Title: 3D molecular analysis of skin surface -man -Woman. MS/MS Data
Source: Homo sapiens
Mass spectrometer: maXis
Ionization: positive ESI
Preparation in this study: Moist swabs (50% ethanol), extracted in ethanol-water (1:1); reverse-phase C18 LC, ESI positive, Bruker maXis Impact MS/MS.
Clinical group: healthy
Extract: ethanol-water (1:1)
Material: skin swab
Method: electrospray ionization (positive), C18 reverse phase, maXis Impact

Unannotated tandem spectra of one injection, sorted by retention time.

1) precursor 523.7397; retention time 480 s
**BIG PEAKS [>25%]** 114.1376 / 207.1047 / 227.1993 / 236.9244 / 288.9246 / 301.7798 / 398.8570 / 424.3310 / 436.7523 / 481.3518 / 499.3091 / 518.3260 / 521.0155 / 521.3461
**MID-SIZE PEAKS [5-25%]** 143.9895 / 158.9653 / 181.8268 / 258.8615 / 277.0706 / 328.2358 / 367.2650 / 376.4610 / 389.1857 / 497.2471 / 503.3034 / 519.0011

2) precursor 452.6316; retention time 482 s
**BIG PEAKS [>25%]** 134.9983 / 280.1725 / 296.1830 / 301.2169 / 302.8800 / 317.0723 / 371.1569 / 381.2954 / 382.3034 / 436.4034 / 444.3735 / 450.3573 / 450.7162
**MID-SIZE PEAKS [5-25%]** 122.9787 / 143.0005 / 260.0891 / 317.2034 / 412.2306 / 436.5197 / 450.2807

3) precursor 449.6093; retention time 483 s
**BIG PEAKS [>25%]** 381.2940 / 382.3017
**MID-SIZE PEAKS [5-25%]** 119.0850 / 183.1088 / 277.0542 / 315.2185 / 319.1479 / 355.4132 / 368.2037 / 381.3575 / 383.3248 / 385.8144 / 403.2805 / 407.3331 / 425.2373 / 447.1036 / 447.2256 / 447.3136 / 447.3192
**SMALL PEAKS [<5%]** 242.9243 / 372.9450 / 381.4689 / 384.3810 / 384.9389 / 386.9283 / 393.7204 / 397.3884 / 408.2853

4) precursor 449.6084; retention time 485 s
**BIG PEAKS [>25%]** 381.2958
**MID-SIZE PEAKS [5-25%]** 133.0795 / 190.1313 / 219.9795 / 243.9361 / 244.9221 / 277.1401 / 283.1841 / 298.9764 / 299.2172 / 315.0029 / 315.2325 / 315.7378 / 379.4159 / 382.2992 / 382.3357 / 382.8533 / 389.8570 / 403.2755 / 406.4380 / 443.7652 / 447.3474 / 448.0504

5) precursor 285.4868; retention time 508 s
**BIG PEAKS [>25%]** 97.1010 / 146.0707 / 150.8557 / 155.1400 / 213.8865 / 215.1920 / 229.2178 / 244.8804 / 259.9945 / 268.2554
**MID-SIZE PEAKS [5-25%]** 134.8901

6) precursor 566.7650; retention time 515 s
**BIG PEAKS [>25%]** 532.3568 / 532.8621
**MID-SIZE PEAKS [5-25%]** 112.8590 / 127.8976 / 159.9669 / 161.0154 / 193.8130 / 226.9474 / 254.1413 / 263.1704 / 279.9811 / 294.2124 / 294.9420 / 323.2270 / 333.1762 / 352.2506 / 362.9243 / 375.1979 / 377.2045 / 430.9147 / 456.7909 / 458.9492 / 498.8942 / 499.3586 / 510.8481 / 526.9363 / 529.7135 / 533.3637 / 533.8630 / 534.3713 / 538.8279 / 547.1587 / 548.6815
**SMALL PEAKS [<5%]** 294.8133 / 326.0638 / 441.3147

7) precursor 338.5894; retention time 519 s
**BIG PEAKS [>25%]** 114.0938 / 170.1581 / 212.2009 / 303.3069 / 321.3213 / 321.3623
**MID-SIZE PEAKS [5-25%]** 93.0675 / 95.0859 / 97.1027 / 111.0794 / 121.0981 / 139.1144 / 149.1273 / 152.1428 / 184.1689 / 205.0574 / 207.1739 / 207.2082 / 210.1858 / 226.2232 / 235.2404 / 240.8885 / 254.2507 / 260.8533 / 268.9612 / 269.9966 / 270.9778 / 273.0946 / 282.2795 / 287.1823 / 300.1920 / 305.3047 / 320.3609 / 322.3156 / 334.8539 / 336.1804

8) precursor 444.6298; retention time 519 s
**BIG PEAKS [>25%]** 133.9492 / 226.9509 / 235.1724 / 238.9102 / 306.8886 / 309.1967 / 311.3097 / 311.9243 / 318.1924 / 341.3398 / 379.9117 / 408.3689 / 428.3642 / 429.2664 / 433.8250 / 437.0217 / 437.2338 / 437.2810 / 438.2328 / 438.3161 / 441.8344 / 442.3196

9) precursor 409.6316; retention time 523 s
**BIG PEAKS [>25%]** 130.0266 / 137.8822 / 145.0993 / 150.1780 / 171.0928 / 189.8101 / 203.1635 / 212.9948 / 220.8709 / 226.9588 / 227.9249 / 238.9244 / 252.1917 / 254.9510 / 270.9816 / 292.0802 / 298.3527 / 305.1505 / 308.3736 / 339.3196 / 381.4393 / 386.4095 / 391.3764 / 393.2087 / 395.3973 / 403.3051

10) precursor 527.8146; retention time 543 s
**BIG PEAKS [>25%]** 122.8716 / 133.0990 / 158.9613 / 185.8823 / 226.9575 / 227.1253 / 265.9587 / 270.9624 / 275.1606 / 286.7126 / 301.2622 / 334.9239 / 343.1919 / 360.8540 / 388.8328 / 395.2616 / 403.3838 / 406.8034 / 427.7271 / 428.3363 / 433.2254 / 463.1808 / 495.3322 / 508.2339 / 510.4294 / 514.1174 / 514.9342 / 525.2867 / 525.8582
**MID-SIZE PEAKS [5-25%]** 524.5815

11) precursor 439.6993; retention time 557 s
**BIG PEAKS [>25%]** 217.2329 / 437.3832 / 437.4380
**MID-SIZE PEAKS [5-25%]** 135.0651 / 172.9680 / 195.1428 / 201.9135 / 235.7448 / 259.9819 / 292.3376 / 301.1502 / 302.3496 / 317.1873 / 341.1220 / 351.7214 / 371.2948 / 395.3329 / 400.7917 / 420.8308 / 424.1192 / 433.2529 / 436.2236 / 436.6684 / 437.5212 / 438.0761

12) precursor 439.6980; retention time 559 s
**BIG PEAKS [>25%]** 371.2251 / 422.8770 / 437.3091 / 437.4343
**MID-SIZE PEAKS [5-25%]** 223.7855 / 260.9279 / 348.0491 / 373.2942 / 383.3522 / 420.2747 / 427.4021 / 437.8349
